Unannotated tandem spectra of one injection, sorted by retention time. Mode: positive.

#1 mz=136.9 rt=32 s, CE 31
(118.0, 100)
(119.1, 62)
(93.0, 36)
(109.1, 31)
(95.2, 23)
(108.1, 21)
(104.1, 17)
(91.1, 15)
(81.2, 13)
(128.0, 13)
(128.8, 7)
(103.0, 7)
(94.1, 6)
(107.0, 6)
(116.3, 5)
(117.1, 4)
(88.9, 4)
(102.1, 4)

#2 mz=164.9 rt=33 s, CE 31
(131.9, 100)
(147.0, 77)
(145.9, 64)
(134.0, 54)
(118.0, 33)
(133.0, 20)
(165.1, 13)
(121.0, 11)
(137.2, 10)
(136.1, 9)
(116.9, 8)
(119.1, 6)
(148.1, 5)
(123.2, 5)
(150.0, 4)
(120.1, 4)
(108.2, 4)
(89.1, 4)

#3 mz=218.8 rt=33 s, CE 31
(200.9, 100)
(218.8, 7)

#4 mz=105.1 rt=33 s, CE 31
(87.2, 100)

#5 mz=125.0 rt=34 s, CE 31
(115.1, 100)
(85.1, 19)
(97.1, 7)
(103.2, 6)
(98.2, 6)
(79.4, 4)
(106.3, 3)
(92.5, 3)
(125.3, 3)
(107.0, 2)
(91.5, 2)
(95.0, 2)
(82.2, 2)
(84.2, 2)
(81.2, 2)

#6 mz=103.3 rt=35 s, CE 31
(86.1, 100)
(85.0, 6)

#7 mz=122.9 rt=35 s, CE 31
(81.0, 100)
(95.1, 66)
(79.1, 28)
(114.8, 27)
(122.9, 23)
(67.2, 23)
(104.3, 22)
(105.1, 17)
(57.3, 12)
(110.9, 8)
(106.0, 5)
(73.7, 5)
(121.3, 4)
(103.3, 3)
(81.7, 3)
(75.0, 2)

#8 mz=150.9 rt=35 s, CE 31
(133.0, 100)
(107.1, 15)
(123.2, 12)
(109.2, 5)
(126.9, 4)

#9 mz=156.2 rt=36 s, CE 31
(110.1, 100)
(111.1, 4)
(95.2, 3)

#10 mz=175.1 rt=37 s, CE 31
(158.1, 100)
(157.1, 84)
(116.2, 52)
(60.2, 49)
(130.1, 37)
(70.2, 7)
(115.4, 5)
(112.2, 4)
(114.2, 4)
(140.1, 3)
(159.1, 3)
(72.2, 2)

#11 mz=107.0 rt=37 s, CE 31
(107.1, 100)
(89.1, 81)
(78.9, 20)
(88.1, 14)
(74.2, 7)
(79.5, 4)
(90.4, 4)

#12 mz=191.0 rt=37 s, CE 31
(122.9, 100)

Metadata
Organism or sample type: Rattus norvegicus
Instrument: Thermo Q Exactive Orbitrap
Material: brain tissue
Method: positive mode, reversed phase C18-PFP
Run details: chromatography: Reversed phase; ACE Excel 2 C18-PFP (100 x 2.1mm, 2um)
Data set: Cocaine administration and withdrawal
